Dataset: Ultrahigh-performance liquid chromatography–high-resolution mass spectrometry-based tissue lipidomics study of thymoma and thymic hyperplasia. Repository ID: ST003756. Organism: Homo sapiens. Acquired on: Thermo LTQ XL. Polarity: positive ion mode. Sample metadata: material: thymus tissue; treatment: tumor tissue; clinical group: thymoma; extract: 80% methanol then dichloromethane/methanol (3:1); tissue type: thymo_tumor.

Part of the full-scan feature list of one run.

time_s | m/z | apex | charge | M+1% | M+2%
988 | 102.309 | 6.4e4 | - | - | -
988 | 875.708 | 6.3e4 | 1 | 59 | -
988 | 754.690 | 6.2e4 | 1 | 43 | 13
988 | 974.814 | 5.5e4 | 1 | 57 | -
988 | 102.421 | 3.7e4 | - | - | -
988 | 105.200 | 2.5e4 | - | - | -
988 | 891.682 | 2.4e4 | 1 | 74 | -
988 | 856.858 | 1.4e4 | 1 | 65 | -
989 | 870.693 | 1.6e4 | - | - | -
989 | 896.834 | 1.5e4 | - | - | -
989 | 837.815 | 1.2e4 | 1 | 49 | -
991 | 849.836 | 3.1e4 | 1 | 62 | 21
991 | 778.762 | 1.6e4 | 1 | 66 | -
992 | 830.793 | 1.2e4 | 1 | 55 | -
993 | 834.753 | 1.0e5 | 1 | 48 | 10
994 | 912.799 | 5.2e4 | 1 | 64 | 15
994 | 105.535 | 2.5e4 | - | - | -
994 | 953.753 | 1.2e4 | 1 | 68 | -
995 | 976.830 | 1.2e5 | 1 | 62 | 18
995 | 105.424 | 4.4e4 | - | - | -
995 | 885.846 | 1.4e4 | 1 | 66 | -
996 | 102.645 | 1.1e5 | - | - | -
996 | 105.648 | 4.0e4 | - | - | -
996 | 927.738 | 3.3e4 | 1 | 58 | 26
996 | 1032.831 | 2.5e4 | 1 | 69 | -
996 | 943.712 | 1.6e4 | 1 | 79 | -
996 | 100.111 | 1.3e4 | - | - | -
996 | 908.766 | 1.3e4 | 1 | 49 | -
997 | 982.816 | 2.0e4 | 1 | 63 | 17
997 | 1142.363 | 2.4e4 | 1 | 109 | 105
997 | 799.678 | 1.7e4 | 1 | 37 | -
997 | 922.832 | 1.7e4 | 1 | 62 | -
997 | 922.736 | 1.2e4 | 1 | 59 | -
998 | 820.776 | 2.3e4 | - | - | -
998 | 877.791 | 2.2e4 | - | - | -
998 | 1008.831 | 2.1e4 | 1 | 54 | -
999 | 876.791 | 1.0e5 | 1 | 16 | -
999 | 851.708 | 5.2e4 | 1 | 47 | 27
999 | 846.796 | 4.0e4 | 1 | 56 | 22
999 | 825.692 | 3.4e4 | 1 | 46 | -
999 | 847.797 | 2.3e4 | 1 | 38 | -
999 | 820.704 | 2.3e4 | 1 | 55 | -
999 | 867.685 | 2.1e4 | - | - | -
999 | 841.668 | 1.4e4 | - | - | -
999 | 847.829 | 1.2e4 | - | - | -
1000 | 211.691 | 1.5e4 | - | - | -
1001 | 196.811 | 4.5e4 | - | - | -
1002 | 823.744 | 6.5e4 | - | - | -
1002 | 913.793 | 2.4e4 | 1 | 61 | 43
1002 | 850.760 | 2.4e4 | - | - | -
1002 | 916.793 | 2.0e4 | - | - | -
1002 | 224.950 | 1.9e4 | - | - | -
1002 | 873.043 | 1.8e4 | 2 | 129 | -
1002 | 797.728 | 1.7e4 | - | - | -
1002 | 873.025 | 1.5e4 | - | - | -
1002 | 872.408 | 1.4e4 | - | - | -
1002 | 198.689 | 1.4e4 | - | - | -
1002 | 502.314 | 1.2e4 | - | - | -
1003 | 903.737 | 9.8e4 | 1 | 61 | 15
1003 | 875.803 | 5.3e4 | - | - | -
1003 | 218.195 | 4.8e4 | 2 | 22 | -
1003 | 283.741 | 4.5e4 | - | - | -
1003 | 919.710 | 4.3e4 | 1 | 56 | -
1003 | 873.832 | 4.2e4 | - | - | -
1003 | 224.699 | 3.5e4 | 2 | 41 | -
1003 | 954.845 | 3.2e4 | - | - | -
1003 | 873.655 | 2.9e4 | - | - | -
1003 | 846.825 | 2.7e4 | - | - | -
1003 | 794.774 | 2.7e4 | - | - | -
1003 | 218.446 | 2.6e4 | - | - | -
1003 | 846.692 | 2.4e4 | 1 | 63 | -
1003 | 856.741 | 1.8e4 | - | - | -
1003 | 873.090 | 1.7e4 | - | - | -
1003 | 873.061 | 1.5e4 | 2 | 157 | -
1003 | 218.320 | 1.5e4 | - | - | -
1003 | 872.429 | 1.3e4 | 2 | 167 | -
1003 | 241.446 | 1.2e4 | - | - | -
1004 | 100.201 | 1.1e5 | - | - | -
1004 | 873.725 | 7.8e4 | 1 | 56 | -
1004 | 893.696 | 5.8e4 | 1 | 56 | 17
1004 | 196.813 | 5.4e4 | - | - | -
1004 | 273.493 | 3.8e4 | - | - | -
1004 | 198.696 | 3.4e4 | - | - | -
1004 | 924.771 | 2.8e4 | - | - | -
1004 | 794.745 | 1.8e4 | - | - | -
1004 | 872.499 | 1.5e4 | 2 | 115 | -
1004 | 221.411 | 1.4e4 | - | - | -
1004 | 315.358 | 1.4e4 | - | - | -
1005 | 872.694 | 9.4e4 | 1 | 59 | 20
1005 | 872.855 | 7.5e4 | 1 | 61 | 33
1005 | 898.856 | 6.0e4 | 1 | 76 | -
1005 | 787.799 | 5.9e4 | 1 | 46 | -
1005 | 898.706 | 5.8e4 | 1 | 67 | 31
1005 | 910.783 | 2.9e4 | 1 | 75 | -
1005 | 898.677 | 2.1e4 | 1 | 84 | -
1005 | 872.604 | 2.1e4 | 3 | 118 | -
1005 | 855.743 | 1.9e4 | - | - | -
1005 | 872.526 | 1.5e4 | 3 | 250 | -
1005 | 872.543 | 1.3e4 | - | - | -
1005 | 760.584 | 1.3e4 | - | - | -
1006 | 102.981 | 1.0e5 | - | - | -
1006 | 102.533 | 5.3e4 | - | - | -
1006 | 198.693 | 2.5e4 | - | - | -
1006 | 955.849 | 1.7e4 | 1 | 86 | -
1006 | 839.831 | 1.7e4 | - | - | -
1006 | 882.756 | 1.3e4 | - | - | -
1006 | 936.798 | 1.3e4 | - | - | -
1006 | 103.092 | 5.1e4 | - | - | -
1006 | 198.691 | 1.8e4 | - | - | -
1006 | 102.644 | 1.7e4 | - | - | -
1007 | 858.873 | 2.2e4 | 1 | 54 | -
1007 | 898.707 | 1.7e4 | - | - | -
1007 | 924.756 | 1.7e4 | - | - | -
1009 | 116.143 | 4.7e4 | - | - | -
1010 | 105.648 | 7.0e4 | - | - | -
1010 | 105.759 | 4.0e4 | - | - | -
1010 | 865.723 | 1.6e4 | 1 | 54 | -
1010 | 955.767 | 1.4e4 | 1 | 62 | -
1010 | 891.737 | 1.2e4 | - | - | -
1011 | 976.830 | 4.4e4 | 1 | 75 | -
1011 | 929.753 | 3.4e4 | 1 | 62 | -
1011 | 945.728 | 1.5e4 | 1 | 92 | -
1012 | 102.869 | 1.1e5 | - | - | -
1012 | 912.799 | 7.4e4 | 1 | 67 | -
1012 | 105.871 | 3.3e4 | - | - | -
1012 | 324.216 | 3.3e4 | 1 | 18 | -
1012 | 927.841 | 1.5e4 | - | - | -
1012 | 888.822 | 1.2e4 | - | - | -
1013 | 940.828 | 1.6e4 | 1 | 81 | -
1013 | 105.983 | 1.4e4 | - | - | -
1014 | 436.341 | 2.2e4 | 1 | 37 | -
1014 | 825.773 | 2.2e4 | 1 | 31 | -
1015 | 100.202 | 7.8e4 | - | - | -
1015 | 985.834 | 1.3e4 | - | - | -
1015 | 1010.846 | 1.2e4 | 1 | 73 | -
1017 | 827.708 | 1.5e4 | - | - | -
1017 | 848.799 | 1.0e5 | 1 | 41 | -
1017 | 848.738 | 8.5e4 | 1 | 57 | -
1017 | 848.810 | 7.5e4 | 1 | 34 | -
1017 | 196.811 | 5.1e4 | - | - | -
1017 | 848.699 | 2.8e4 | - | - | -
1017 | 849.852 | 2.1e4 | - | - | -
1017 | 100.092 | 2.0e4 | - | - | -
1017 | 100.092 | 1.8e4 | - | - | -
1017 | 823.729 | 1.7e4 | - | - | -
1018 | 901.836 | 1.1e5 | - | - | -
1018 | 901.710 | 3.8e4 | - | - | -
1018 | 874.989 | 3.6e4 | 1 | 66 | -
1018 | 875.120 | 1.4e4 | 2 | 114 | -
1018 | 938.813 | 1.4e4 | - | - | -
1019 | 878.794 | 1.2e5 | 1 | 17 | -
1019 | 218.699 | 6.5e4 | 2 | 25 | -
1019 | 896.715 | 4.4e4 | - | - | -
1019 | 225.203 | 4.1e4 | 2 | 29 | -
1019 | 921.726 | 3.8e4 | 1 | 73 | -
1019 | 849.733 | 3.8e4 | - | - | -
1019 | 218.950 | 3.7e4 | - | - | -
1019 | 198.694 | 3.6e4 | - | - | -
1019 | 881.744 | 3.4e4 | - | - | -
1019 | 903.842 | 3.1e4 | - | - | -
1019 | 852.795 | 3.0e4 | - | - | -
1019 | 429.237 | 2.8e4 | - | - | -
1019 | 901.030 | 2.4e4 | - | - | -
1019 | 875.589 | 2.2e4 | 3 | 125 | -
1019 | 874.420 | 2.1e4 | 2 | 156 | -
1019 | 956.861 | 2.0e4 | - | - | -
1019 | 875.964 | 2.0e4 | - | - | -
1019 | 957.861 | 1.9e4 | - | - | -
1019 | 965.780 | 1.8e4 | - | - | -
1019 | 857.759 | 1.6e4 | - | - | -
1019 | 241.448 | 1.3e4 | - | - | -
1019 | 231.116 | 1.3e4 | - | - | -
1020 | 100.425 | 1.2e5 | - | - | -
1020 | 875.846 | 7.5e4 | 1 | 34 | -
1020 | 196.814 | 6.9e4 | - | - | -
1020 | 906.755 | 5.2e4 | 1 | 36 | -
1020 | 875.916 | 4.9e4 | - | - | -
1020 | 273.493 | 4.6e4 | - | - | -
1020 | 875.883 | 4.2e4 | 1 | 40 | -
1020 | 915.807 | 3.1e4 | - | - | -
1020 | 794.758 | 3.0e4 | - | - | -
1020 | 875.025 | 2.8e4 | 1 | 75 | -
1020 | 874.541 | 2.4e4 | 2 | 78 | -
1020 | 875.615 | 2.4e4 | 3 | 81 | -
1020 | 225.453 | 2.3e4 | - | - | -
1020 | 875.038 | 2.3e4 | 2 | 65 | -
1020 | 198.697 | 2.2e4 | - | - | -
1020 | 601.473 | 2.1e4 | - | - | -
1020 | 901.684 | 2.0e4 | - | - | -
1020 | 218.824 | 2.0e4 | - | - | -
1020 | 874.459 | 2.0e4 | 2 | 140 | -
1020 | 952.810 | 2.0e4 | - | - | -
1020 | 212.195 | 1.8e4 | - | - | -
1020 | 875.159 | 1.7e4 | - | - | -
1020 | 221.915 | 1.7e4 | - | - | -
1020 | 601.439 | 1.3e4 | - | - | -
1021 | 900.844 | 9.3e4 | - | - | -
1021 | 198.692 | 4.2e4 | - | - | -
1021 | 848.849 | 2.9e4 | - | - | -
1021 | 794.767 | 2.5e4 | - | - | -
